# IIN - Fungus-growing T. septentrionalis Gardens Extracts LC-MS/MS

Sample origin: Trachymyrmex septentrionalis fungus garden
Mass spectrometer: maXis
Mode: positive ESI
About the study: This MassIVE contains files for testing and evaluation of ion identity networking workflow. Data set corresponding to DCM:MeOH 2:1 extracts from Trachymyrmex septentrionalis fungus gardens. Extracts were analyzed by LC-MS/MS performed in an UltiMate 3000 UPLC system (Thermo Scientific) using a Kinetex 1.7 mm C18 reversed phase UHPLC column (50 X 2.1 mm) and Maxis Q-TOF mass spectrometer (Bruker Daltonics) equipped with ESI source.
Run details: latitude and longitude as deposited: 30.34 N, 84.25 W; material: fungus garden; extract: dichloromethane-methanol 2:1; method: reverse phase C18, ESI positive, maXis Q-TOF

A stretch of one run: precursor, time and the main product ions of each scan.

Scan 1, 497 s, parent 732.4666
{"masses": [119.084, 133.084, 158.096, 163.146, 184.074, 260.161, 288.161, 306.169, 311.146, 334.156, 435.294, 449.291, 500.292, 560.304, 576.848, 589.565, 590.562, 601.537, 613.477, 672.445, 673.451, 732.463],
 "heights": [6, 5, 5, 7, 38, 7, 7, 31, 6, 5, 5, 5, 7, 6, 8, 11, 15, 6, 6, 32, 5, 100]}

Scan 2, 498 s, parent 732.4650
{"masses": [131.084, 155.188, 183.977, 184.071, 208.210, 235.095, 260.160, 288.160, 306.170, 323.222, 560.342, 560.396, 573.484, 589.482, 589.552, 590.501, 590.560, 620.356, 672.469, 673.446, 674.469, 732.468],
 "heights": [8, 9, 9, 46, 11, 10, 14, 15, 38, 12, 8, 8, 11, 9, 43, 8, 17, 15, 12, 18, 9, 100]}

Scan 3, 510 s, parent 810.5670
{"masses": [100.077, 145.100, 184.071, 383.052, 384.129, 384.164, 479.326, 532.365, 603.538, 627.388, 640.403, 641.411, 641.446, 666.336, 666.420, 667.421, 668.429, 778.535, 779.551, 792.559, 793.571, 810.570],
 "heights": [3, 4, 9, 3, 4, 6, 4, 5, 5, 4, 5, 4, 5, 6, 100, 27, 7, 5, 4, 14, 5, 23]}

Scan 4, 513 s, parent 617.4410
{"masses": [107.076, 117.018, 145.028, 177.053, 177.087, 178.060, 195.068, 212.923, 229.918, 292.104, 351.960, 371.960, 393.972, 413.981, 415.970, 455.990, 457.985, 475.982, 477.992, 496.000, 540.007, 558.026],
 "heights": [5, 6, 15, 100, 7, 14, 7, 5, 5, 5, 7, 5, 6, 10, 9, 7, 5, 9, 14, 4, 42, 22]}

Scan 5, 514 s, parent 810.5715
{"masses": [121.106, 206.062, 348.276, 384.161, 401.215, 403.084, 486.346, 489.293, 557.341, 640.406, 641.395, 666.344, 666.419, 667.422, 668.419, 669.438, 778.536, 779.542, 792.564, 793.514, 793.567, 810.573],
 "heights": [3, 2, 2, 13, 3, 3, 4, 3, 3, 4, 3, 7, 100, 29, 5, 3, 7, 7, 5, 3, 6, 18]}

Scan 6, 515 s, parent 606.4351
{"masses": [121.108, 129.105, 147.047, 149.096, 189.128, 190.123, 217.121, 219.133, 235.177, 258.146, 268.161, 276.158, 277.140, 277.173, 322.161, 336.173, 337.149, 364.175, 382.177, 434.293, 435.296, 494.305],
 "heights": [13, 11, 22, 20, 28, 20, 24, 15, 14, 42, 12, 100, 12, 34, 49, 50, 12, 12, 18, 24, 34, 29]}

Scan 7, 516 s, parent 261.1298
{"masses": [124.088, 137.109, 154.079, 187.054, 225.043, 231.898, 261.132],
 "heights": [16, 10, 15, 10, 15, 9, 100]}

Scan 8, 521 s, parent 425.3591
{"masses": [97.097, 115.075, 121.066, 145.103, 147.121, 151.150, 153.095, 157.097, 177.128, 189.165, 196.990, 208.129, 243.166, 253.172, 287.171, 308.204, 366.134, 383.359, 384.028, 412.355, 423.255, 425.360],
 "heights": [4, 2, 2, 2, 3, 3, 3, 2, 2, 4, 2, 3, 2, 2, 2, 2, 2, 2, 2, 2, 2, 100]}

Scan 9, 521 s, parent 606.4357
{"masses": [163.071, 175.107, 189.137, 192.058, 218.127, 258.148, 276.158, 277.166, 280.147, 281.147, 304.055, 304.156, 306.155, 322.167, 323.169, 324.179, 388.286, 416.274, 434.292, 435.293, 546.423, 606.435],
 "heights": [12, 9, 10, 10, 7, 15, 35, 17, 14, 8, 7, 23, 8, 100, 29, 9, 26, 8, 35, 11, 8, 33]}

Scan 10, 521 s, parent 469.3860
{"masses": [121.060, 141.105, 149.096, 153.090, 188.122, 196.074, 203.041, 225.089, 245.096, 270.204, 271.153, 282.282, 284.814, 293.135, 341.813, 367.334, 369.358, 401.290, 417.330, 420.332, 469.382],
 "heights": [7, 9, 8, 10, 7, 6, 4, 13, 7, 8, 6, 10, 7, 7, 9, 9, 14, 18, 7, 4, 100]}

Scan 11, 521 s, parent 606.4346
{"masses": [160.073, 189.115, 192.068, 193.049, 206.080, 207.066, 216.137, 217.116, 235.132, 258.151, 276.158, 277.162, 280.082, 304.162, 305.153, 322.109, 322.165, 323.170, 388.281, 434.284, 546.406, 606.440],
 "heights": [5, 10, 20, 5, 10, 5, 15, 8, 16, 10, 48, 7, 6, 20, 5, 7, 100, 29, 7, 31, 6, 15]}

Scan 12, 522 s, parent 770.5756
{"masses": [106.069, 121.101, 141.971, 181.158, 184.072, 199.189, 245.227, 261.215, 278.248, 283.279, 290.246, 291.238, 292.266, 300.291, 308.249, 310.271, 392.348, 396.353, 560.509, 563.531, 572.499, 590.515],
 "heights": [22, 20, 23, 27, 100, 19, 19, 26, 38, 24, 95, 25, 28, 30, 24, 38, 60, 23, 23, 19, 30, 27]}

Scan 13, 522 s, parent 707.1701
{"masses": [107.091, 137.059, 193.090, 194.999, 281.047, 286.145, 294.103, 299.079, 302.016, 331.118, 341.016, 355.073, 356.091, 357.066, 361.029, 430.111, 431.100, 549.489, 563.505, 593.347, 705.506, 707.169],
 "heights": [8, 8, 9, 7, 13, 10, 7, 8, 7, 8, 7, 14, 8, 14, 10, 9, 13, 7, 9, 7, 8, 100]}

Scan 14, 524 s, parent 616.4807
{"masses": [139.059, 151.120, 162.133, 193.046, 195.064, 230.190, 260.207, 275.218, 346.217, 398.366, 409.293, 413.985, 429.112, 477.997, 513.455, 517.304, 540.008, 551.325, 574.369, 577.308, 614.351, 616.477],
 "heights": [46, 43, 31, 43, 68, 33, 32, 32, 37, 46, 30, 44, 47, 35, 31, 39, 92, 31, 43, 35, 34, 100]}

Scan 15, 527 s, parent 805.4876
{"masses": [107.053, 149.058, 163.111, 184.072, 205.127, 219.173, 231.102, 415.177, 416.171, 471.240, 472.240, 473.251, 527.301, 528.308, 563.225, 581.234, 583.365, 619.290, 675.341, 676.365, 731.431, 732.418],
 "heights": [7, 8, 11, 13, 18, 7, 8, 100, 29, 68, 11, 7, 51, 34, 22, 7, 7, 10, 12, 7, 8, 11]}

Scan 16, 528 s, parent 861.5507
{"masses": [149.059, 205.119, 219.174, 267.120, 323.181, 415.175, 416.175, 417.183, 471.238, 472.239, 527.299, 528.305, 529.314, 563.232, 564.224, 581.241, 619.290, 675.351, 676.353, 731.417, 732.414, 861.543],
 "heights": [13, 6, 14, 11, 7, 96, 30, 6, 100, 25, 87, 21, 6, 9, 10, 13, 16, 19, 10, 13, 6, 11]}

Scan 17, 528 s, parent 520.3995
{"masses": [121.099, 145.029, 148.074, 149.061, 149.098, 174.097, 177.055, 190.123, 191.106, 193.115, 203.088, 208.132, 209.119, 232.130, 250.141, 251.148, 278.139, 281.048, 296.150, 408.272, 409.269, 520.399],
 "heights": [7, 4, 4, 5, 5, 4, 11, 12, 42, 4, 4, 6, 5, 28, 100, 24, 30, 4, 30, 15, 5, 39]}

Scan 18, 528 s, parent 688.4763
{"masses": [150.090, 251.093, 260.132, 281.166, 290.147, 308.149, 309.161, 334.160, 516.337, 517.333, 519.420, 572.386, 576.352, 626.463, 628.455, 629.455, 629.475, 630.448, 632.451, 680.755, 686.459, 688.480],
 "heights": [4, 5, 4, 4, 4, 21, 6, 4, 8, 4, 5, 8, 8, 4, 29, 6, 8, 4, 4, 4, 19, 100]}

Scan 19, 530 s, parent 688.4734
{"masses": [216.100, 234.148, 244.134, 262.141, 280.169, 290.139, 307.106, 308.148, 309.142, 417.282, 516.330, 517.319, 571.365, 576.349, 626.443, 627.458, 628.453, 629.460, 630.460, 632.448, 686.461, 688.473],
 "heights": [3, 6, 7, 2, 2, 8, 2, 17, 4, 3, 8, 3, 3, 7, 3, 2, 23, 7, 5, 3, 6, 100]}

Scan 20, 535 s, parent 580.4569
{"masses": [107.046, 121.055, 133.106, 149.126, 150.090, 150.125, 151.071, 163.111, 165.129, 190.124, 191.117, 192.137, 193.137, 218.119, 233.233, 236.128, 237.130, 262.107, 263.124, 264.120, 265.129, 497.277],
 "heights": [7, 8, 6, 6, 17, 7, 8, 11, 6, 34, 14, 40, 6, 12, 6, 34, 10, 16, 7, 100, 11, 8]}

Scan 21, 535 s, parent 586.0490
{"masses": [137.092, 177.089, 193.118, 195.058, 208.066, 213.159, 233.070, 241.198, 243.176, 246.977, 255.040, 265.142, 267.950, 287.941, 299.115, 413.968, 433.980, 558.015, 559.006, 584.278, 584.369, 586.044],
 "heights": [13, 16, 17, 11, 21, 10, 11, 16, 10, 11, 16, 10, 12, 11, 11, 13, 12, 100, 15, 17, 10, 68]}

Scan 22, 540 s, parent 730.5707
{"masses": [125.004, 141.088, 150.101, 170.203, 231.103, 263.237, 277.248, 294.209, 306.288, 310.314, 340.290, 357.124, 390.135, 436.385, 589.517, 589.554, 590.491, 590.563, 591.547, 644.370, 727.529, 728.511],
 "heights": [38, 26, 24, 29, 24, 26, 26, 27, 28, 25, 24, 25, 27, 33, 73, 100, 26, 27, 25, 30, 29, 53]}

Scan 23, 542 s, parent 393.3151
{"masses": [97.063, 109.102, 111.082, 171.084, 173.132, 174.114, 209.132, 214.145, 226.176, 227.147, 235.147, 241.155, 253.165, 267.178, 268.143, 268.181, 269.183, 270.189, 322.254, 323.265, 348.346, 393.314],
 "heights": [9, 16, 7, 8, 9, 11, 13, 11, 9, 7, 6, 8, 12, 15, 7, 100, 41, 7, 7, 7, 7, 64]}

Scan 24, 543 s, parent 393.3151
{"masses": [113.056, 128.058, 133.088, 134.095, 137.096, 146.108, 149.027, 161.131, 169.097, 171.083, 175.104, 215.135, 265.198, 268.185, 270.078, 291.203, 322.257, 324.258, 356.263, 360.372, 365.302, 393.312],
 "heights": [26, 26, 18, 56, 19, 19, 21, 17, 18, 28, 21, 18, 20, 91, 18, 23, 100, 32, 25, 20, 22, 40]}

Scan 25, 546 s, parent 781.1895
{"masses": [149.058, 164.071, 184.075, 223.062, 226.042, 241.185, 282.052, 284.094, 298.081, 301.061, 305.149, 319.134, 355.070, 357.065, 357.205, 372.107, 411.744, 431.084, 432.078, 472.154, 778.515, 781.186],
 "heights": [9, 10, 22, 11, 11, 8, 13, 12, 15, 18, 12, 8, 15, 10, 12, 9, 10, 15, 10, 9, 16, 100]}

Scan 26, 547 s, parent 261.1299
{"masses": [133.076, 146.080, 162.112, 174.886, 184.106, 187.114, 189.084, 195.114, 203.133, 209.113, 261.129],
 "heights": [7, 10, 10, 7, 9, 10, 7, 12, 7, 4, 100]}

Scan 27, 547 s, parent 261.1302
{"masses": [168.081, 185.109, 203.098, 261.129],
 "heights": [9, 12, 7, 100]}

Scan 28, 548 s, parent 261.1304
{"masses": [117.961, 122.070, 172.106, 179.089, 184.098, 186.051, 189.109, 200.090, 202.155, 261.133],
 "heights": [15, 7, 4, 5, 9, 3, 8, 6, 6, 100]}

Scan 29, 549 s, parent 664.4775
{"masses": [119.090, 249.083, 261.134, 263.150, 352.212, 372.266, 380.207, 390.269, 418.254, 440.218, 448.325, 454.278, 474.337, 492.324, 492.370, 508.373, 552.293, 552.350, 553.359, 622.041, 662.518, 664.478],
 "heights": [8, 11, 9, 9, 9, 10, 12, 12, 8, 24, 9, 9, 11, 25, 17, 9, 11, 38, 27, 15, 26, 100]}

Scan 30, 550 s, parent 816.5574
{"masses": [121.066, 184.073, 283.115, 285.019, 305.159, 316.158, 362.160, 418.979, 480.762, 580.262, 607.459, 662.526, 685.205, 704.436, 706.545, 707.521, 756.531, 763.550, 814.547, 814.975, 815.031, 816.555],
 "heights": [14, 22, 16, 15, 14, 19, 19, 13, 14, 14, 13, 15, 19, 16, 15, 16, 25, 14, 66, 18, 31, 100]}

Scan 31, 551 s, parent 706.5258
{"masses": [128.035, 178.089, 222.123, 227.067, 258.233, 260.128, 314.150, 325.271, 326.158, 337.237, 353.146, 432.239, 438.291, 482.271, 484.279, 518.377, 548.388, 594.407, 595.406, 596.415, 703.511, 706.527],
 "heights": [13, 9, 10, 9, 12, 10, 10, 12, 13, 14, 10, 11, 15, 22, 10, 10, 10, 36, 18, 10, 9, 100]}

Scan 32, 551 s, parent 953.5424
{"masses": [149.058, 163.110, 205.121, 219.094, 294.304, 415.183, 471.236, 483.176, 513.253, 563.222, 564.225, 565.234, 619.293, 620.303, 675.336, 676.356, 711.279, 729.310, 731.434, 732.417, 733.434, 823.417],
 "heights": [6, 11, 6, 8, 6, 8, 12, 7, 6, 100, 30, 9, 34, 14, 18, 13, 10, 6, 14, 21, 6, 7]}

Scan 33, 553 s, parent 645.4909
{"masses": [177.089, 178.089, 193.118, 194.123, 205.120, 221.117, 237.145, 247.130, 249.152, 263.156, 265.180, 266.177, 283.259, 286.148, 301.124, 304.153, 309.200, 337.233, 353.270, 378.224, 469.347, 567.203],
 "heights": [100, 12, 30, 6, 6, 10, 9, 6, 6, 5, 24, 13, 9, 14, 5, 14, 28, 23, 6, 6, 7, 5]}

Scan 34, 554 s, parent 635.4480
{"masses": [207.102, 220.140, 255.209, 263.142, 377.215, 382.285, 391.311, 404.209, 411.187, 411.242, 448.256, 466.345, 469.193, 521.336, 523.309, 616.538, 621.336, 622.052, 631.408, 632.514, 633.435, 635.443],
 "heights": [7, 6, 5, 8, 6, 4, 6, 6, 5, 6, 5, 7, 10, 5, 9, 5, 6, 11, 7, 5, 56, 100]}

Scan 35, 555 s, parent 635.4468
{"masses": [121.103, 136.126, 286.179, 293.181, 311.263, 345.126, 411.201, 419.200, 438.313, 465.247, 467.272, 521.247, 521.305, 523.312, 563.220, 574.451, 579.384, 596.008, 632.484, 633.435, 633.611, 635.449],
 "heights": [9, 8, 7, 6, 6, 7, 14, 8, 7, 6, 7, 6, 22, 13, 6, 6, 6, 7, 8, 49, 6, 100]}

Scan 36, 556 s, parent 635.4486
{"masses": [193.120, 201.123, 219.169, 236.181, 257.134, 325.223, 336.141, 355.239, 397.078, 409.195, 519.146, 521.305, 522.314, 523.329, 581.403, 632.432, 632.488, 633.141, 633.183, 633.435, 633.534, 635.447],
 "heights": [7, 8, 7, 7, 6, 7, 6, 5, 9, 16, 7, 28, 11, 15, 6, 6, 5, 6, 5, 74, 6, 100]}

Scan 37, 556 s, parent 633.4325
{"masses": [137.056, 142.083, 167.079, 240.155, 241.068, 304.967, 313.195, 353.204, 403.236, 410.179, 411.189, 442.267, 447.222, 465.247, 477.315, 521.303, 522.308, 523.319, 524.331, 574.489, 590.132, 633.429],
 "heights": [6, 8, 12, 9, 5, 6, 6, 7, 5, 8, 10, 5, 7, 6, 7, 26, 15, 9, 8, 6, 8, 100]}

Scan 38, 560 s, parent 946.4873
{"masses": [234.109, 241.121, 282.276, 362.201, 440.378, 566.986, 616.354, 626.522, 637.239, 650.498, 701.784, 707.269, 741.461, 778.577, 779.581, 780.587, 780.869, 781.542, 781.590, 859.074, 944.629, 944.685],
 "heights": [6, 9, 8, 7, 7, 11, 8, 7, 7, 7, 9, 8, 10, 100, 74, 24, 7, 7, 8, 9, 10, 7]}

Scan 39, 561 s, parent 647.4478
{"masses": [149.059, 165.051, 191.129, 211.060, 212.061, 212.124, 229.065, 276.159, 286.146, 294.131, 304.155, 378.226, 435.288, 461.345, 462.279, 463.284, 475.303, 535.312, 587.454, 589.466, 645.468, 647.447],
 "heights": [23, 24, 13, 85, 24, 13, 22, 19, 67, 31, 23, 15, 15, 18, 13, 31, 20, 17, 13, 14, 31, 100]}

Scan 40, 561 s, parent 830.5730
{"masses": [185.079, 199.109, 216.142, 257.141, 271.113, 316.159, 331.220, 334.169, 335.171, 339.096, 395.167, 452.301, 500.147, 537.492, 593.268, 598.399, 716.433, 769.573, 770.561, 771.562, 828.565, 828.611],
 "heights": [25, 28, 22, 22, 25, 26, 29, 58, 49, 29, 24, 31, 40, 32, 22, 24, 24, 30, 100, 33, 83, 29]}

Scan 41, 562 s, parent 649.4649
{"masses": [144.101, 185.075, 189.118, 211.063, 213.076, 222.154, 225.188, 250.156, 253.072, 294.127, 295.148, 297.093, 341.210, 365.194, 462.333, 463.272, 479.260, 536.327, 537.341, 538.333, 647.448, 649.463],
 "heights": [8, 7, 7, 9, 15, 9, 7, 8, 7, 10, 9, 8, 8, 8, 8, 7, 8, 8, 29, 17, 32, 100]}

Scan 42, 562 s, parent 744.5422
{"masses": [107.083, 149.050, 167.065, 207.208, 237.115, 242.153, 296.097, 300.063, 303.050, 308.291, 309.144, 417.329, 423.133, 444.297, 605.564, 607.479, 607.539, 612.373, 684.513, 741.577, 742.524, 744.534],
 "heights": [9, 12, 8, 10, 8, 12, 7, 7, 9, 7, 10, 9, 9, 7, 16, 8, 8, 7, 7, 8, 14, 100]}

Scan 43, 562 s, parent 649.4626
{"masses": [154.874, 169.084, 194.129, 213.075, 225.158, 229.072, 258.154, 286.144, 336.239, 338.340, 423.197, 425.213, 476.482, 477.320, 535.314, 537.342, 537.434, 538.332, 589.432, 590.384, 647.453, 649.469],
 "heights": [5, 9, 5, 39, 5, 7, 8, 6, 5, 5, 5, 11, 5, 5, 8, 25, 5, 6, 7, 6, 22, 100]}

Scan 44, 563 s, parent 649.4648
{"masses": [121.060, 151.074, 193.163, 211.061, 213.074, 214.079, 220.070, 263.127, 286.148, 287.146, 294.127, 304.156, 333.729, 425.216, 535.319, 537.345, 538.333, 539.365, 541.749, 589.440, 647.448, 649.458],
 "heights": [7, 8, 11, 9, 22, 10, 7, 8, 7, 8, 33, 8, 8, 9, 15, 25, 8, 10, 7, 22, 27, 100]}

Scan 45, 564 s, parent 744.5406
{"masses": [163.109, 191.109, 213.072, 226.211, 234.147, 241.971, 244.140, 280.149, 281.051, 290.135, 299.060, 308.152, 536.399, 570.379, 571.360, 572.400, 572.450, 632.413, 636.429, 684.535, 742.525, 744.534],
 "heights": [8, 8, 8, 8, 10, 9, 9, 9, 11, 17, 13, 14, 10, 12, 8, 26, 10, 18, 9, 44, 12, 100]}

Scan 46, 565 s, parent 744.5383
{"masses": [223.095, 231.177, 233.127, 234.149, 236.235, 252.268, 264.267, 308.152, 334.156, 520.281, 572.390, 573.402, 605.547, 606.554, 632.396, 684.516, 685.520, 685.557, 688.493, 688.526, 742.534, 744.540],
 "heights": [9, 7, 5, 7, 6, 8, 7, 18, 5, 8, 6, 10, 7, 6, 7, 16, 8, 5, 7, 6, 15, 100]}

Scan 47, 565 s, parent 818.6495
{"masses": [238.117, 277.144, 306.131, 326.158, 352.134, 359.008, 369.299, 373.266, 387.245, 400.238, 473.392, 505.403, 530.390, 594.399, 649.469, 651.471, 706.526, 707.551, 777.451, 792.533, 815.583, 818.646],
 "heights": [11, 13, 17, 17, 13, 12, 11, 15, 11, 12, 14, 15, 15, 14, 30, 12, 38, 15, 12, 12, 13, 100]}

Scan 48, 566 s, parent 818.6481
{"masses": [184.071, 207.138, 256.960, 293.221, 355.072, 362.236, 406.267, 482.272, 482.333, 483.303, 511.066, 530.381, 579.198, 594.401, 648.459, 660.507, 660.528, 661.527, 662.533, 706.521, 707.507, 818.651],
 "heights": [17, 20, 18, 22, 23, 18, 19, 33, 21, 20, 18, 24, 18, 29, 38, 25, 28, 26, 27, 64, 19, 100]}

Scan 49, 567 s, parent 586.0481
{"masses": [97.100, 117.097, 164.960, 261.183, 267.288, 273.951, 290.928, 311.922, 312.167, 331.952, 393.974, 413.983, 416.955, 442.330, 455.993, 475.931, 475.992, 503.048, 532.478, 558.023, 571.463, 583.284],
 "heights": [13, 18, 12, 7, 11, 9, 11, 11, 11, 11, 13, 9, 15, 10, 15, 11, 27, 17, 8, 100, 10, 14]}

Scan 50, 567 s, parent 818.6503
{"masses": [208.088, 242.117, 264.186, 283.122, 306.130, 318.109, 372.247, 418.268, 436.276, 439.243, 458.352, 537.247, 548.383, 550.427, 594.398, 649.445, 662.536, 681.432, 706.525, 707.517, 792.070, 818.645],
 "heights": [7, 9, 9, 7, 11, 7, 8, 10, 11, 7, 7, 9, 12, 12, 11, 8, 7, 7, 19, 14, 7, 100]}

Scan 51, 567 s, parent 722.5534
{"masses": [107.050, 135.081, 164.002, 176.089, 192.061, 216.142, 217.116, 226.119, 234.146, 244.071, 244.126, 262.145, 267.131, 278.135, 280.145, 280.164, 281.153, 290.138, 306.126, 308.149, 309.154, 565.295],
 "heights": [7, 7, 8, 9, 9, 7, 10, 7, 10, 7, 9, 23, 7, 11, 7, 6, 8, 14, 7, 100, 22, 9]}

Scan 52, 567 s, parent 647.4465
{"masses": [139.079, 165.051, 167.065, 193.047, 211.061, 212.058, 213.077, 245.157, 295.072, 302.084, 423.204, 474.293, 475.299, 476.305, 535.321, 536.342, 537.333, 587.434, 588.440, 589.442, 645.461, 647.453],
 "heights": [9, 13, 10, 10, 30, 10, 12, 8, 9, 8, 12, 13, 42, 14, 14, 14, 9, 15, 12, 12, 8, 100]}

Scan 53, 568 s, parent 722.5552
{"masses": [174.124, 175.077, 216.136, 218.128, 218.149, 234.148, 244.128, 245.133, 251.087, 262.143, 266.132, 272.125, 280.154, 289.107, 290.140, 291.144, 308.147, 309.152, 326.165, 438.283, 498.275, 563.536],
 "heights": [27, 12, 41, 13, 25, 17, 24, 11, 31, 15, 11, 20, 28, 16, 14, 11, 100, 18, 17, 12, 12, 11]}

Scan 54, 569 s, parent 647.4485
{"masses": [98.985, 161.059, 184.988, 211.059, 213.076, 215.108, 222.159, 247.031, 263.243, 307.130, 423.199, 424.211, 448.782, 465.024, 474.295, 475.297, 535.322, 536.335, 587.426, 599.424, 616.595, 647.458],
 "heights": [15, 16, 14, 47, 23, 13, 12, 15, 16, 15, 17, 12, 12, 19, 12, 29, 14, 15, 40, 16, 12, 100]}

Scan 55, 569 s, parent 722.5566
{"masses": [97.028, 121.098, 174.127, 189.164, 191.148, 216.135, 218.156, 234.146, 242.119, 244.130, 251.092, 262.148, 266.139, 272.130, 280.156, 289.130, 290.142, 291.138, 306.136, 308.149, 309.151, 609.381],
 "heights": [10, 10, 16, 9, 15, 13, 13, 23, 10, 36, 48, 24, 12, 11, 21, 14, 30, 9, 15, 100, 17, 11]}

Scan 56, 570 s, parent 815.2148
{"masses": [149.044, 150.048, 208.103, 221.079, 222.088, 225.042, 239.094, 281.050, 285.008, 299.060, 301.054, 341.015, 355.069, 356.068, 357.068, 359.029, 415.041, 430.078, 503.149, 550.413, 594.406, 792.994],
 "heights": [53, 11, 12, 26, 11, 27, 71, 56, 21, 84, 19, 25, 100, 27, 22, 18, 36, 14, 12, 12, 17, 11]}

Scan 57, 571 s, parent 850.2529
{"masses": [147.063, 177.052, 217.100, 223.064, 266.995, 281.051, 283.232, 297.085, 341.018, 343.014, 355.068, 356.066, 357.070, 359.025, 363.026, 371.099, 372.091, 415.033, 429.089, 430.083, 431.080, 445.114],
 "heights": [24, 11, 12, 21, 26, 33, 11, 28, 22, 11, 100, 30, 20, 28, 11, 21, 16, 11, 32, 26, 14, 24]}

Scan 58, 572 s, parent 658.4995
{"masses": [123.084, 153.095, 163.147, 225.084, 282.100, 320.105, 322.130, 370.232, 388.249, 432.235, 433.237, 434.254, 435.249, 446.190, 500.380, 544.361, 544.425, 545.355, 546.374, 547.381, 656.486, 658.502],
 "heights": [3, 3, 2, 3, 3, 5, 3, 3, 4, 14, 3, 10, 6, 2, 3, 20, 3, 8, 36, 13, 47, 100]}

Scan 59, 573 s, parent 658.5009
{"masses": [224.059, 233.236, 289.857, 306.146, 322.124, 432.235, 434.247, 435.247, 449.123, 544.356, 545.351, 546.379, 547.328, 547.380, 548.394, 550.360, 563.483, 613.524, 623.453, 656.435, 656.488, 658.502],
 "heights": [2, 2, 1, 2, 2, 5, 6, 3, 1, 4, 3, 31, 2, 7, 2, 2, 1, 1, 1, 2, 12, 100]}

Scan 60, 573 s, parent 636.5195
{"masses": [107.964, 108.054, 121.059, 150.090, 163.110, 173.127, 189.040, 190.123, 191.125, 192.139, 218.118, 219.173, 220.103, 225.075, 236.130, 239.175, 246.114, 262.107, 264.124, 265.127, 282.136, 310.306],
 "heights": [5, 5, 4, 12, 8, 5, 4, 17, 10, 33, 22, 5, 6, 8, 17, 5, 8, 10, 100, 19, 5, 5]}

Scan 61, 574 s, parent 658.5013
{"masses": [149.129, 150.130, 177.100, 192.141, 239.232, 241.104, 294.247, 306.196, 434.263, 435.271, 479.191, 489.310, 544.375, 545.253, 545.342, 546.376, 547.315, 547.391, 548.394, 548.593, 656.493, 658.507],
 "heights": [1, 2, 2, 2, 1, 1, 1, 2, 4, 3, 1, 1, 5, 1, 2, 25, 2, 14, 3, 1, 6, 100]}

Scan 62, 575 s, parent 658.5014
{"masses": [105.069, 109.069, 147.040, 189.064, 313.259, 322.102, 378.200, 390.300, 407.233, 416.239, 434.249, 435.250, 438.218, 438.802, 501.336, 544.362, 546.374, 547.375, 547.439, 548.373, 656.490, 658.500],
 "heights": [2, 1, 2, 1, 1, 1, 2, 2, 1, 4, 10, 4, 1, 1, 1, 2, 24, 11, 2, 2, 5, 100]}

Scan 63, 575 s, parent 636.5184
{"masses": [107.051, 124.121, 150.091, 163.110, 165.126, 173.066, 181.123, 183.125, 190.121, 191.112, 192.139, 193.205, 208.122, 209.112, 218.115, 219.121, 236.125, 240.123, 264.123, 265.122, 461.964, 470.204],
 "heights": [7, 5, 8, 11, 8, 5, 6, 5, 24, 6, 41, 6, 5, 7, 30, 7, 22, 6, 100, 14, 6, 6]}
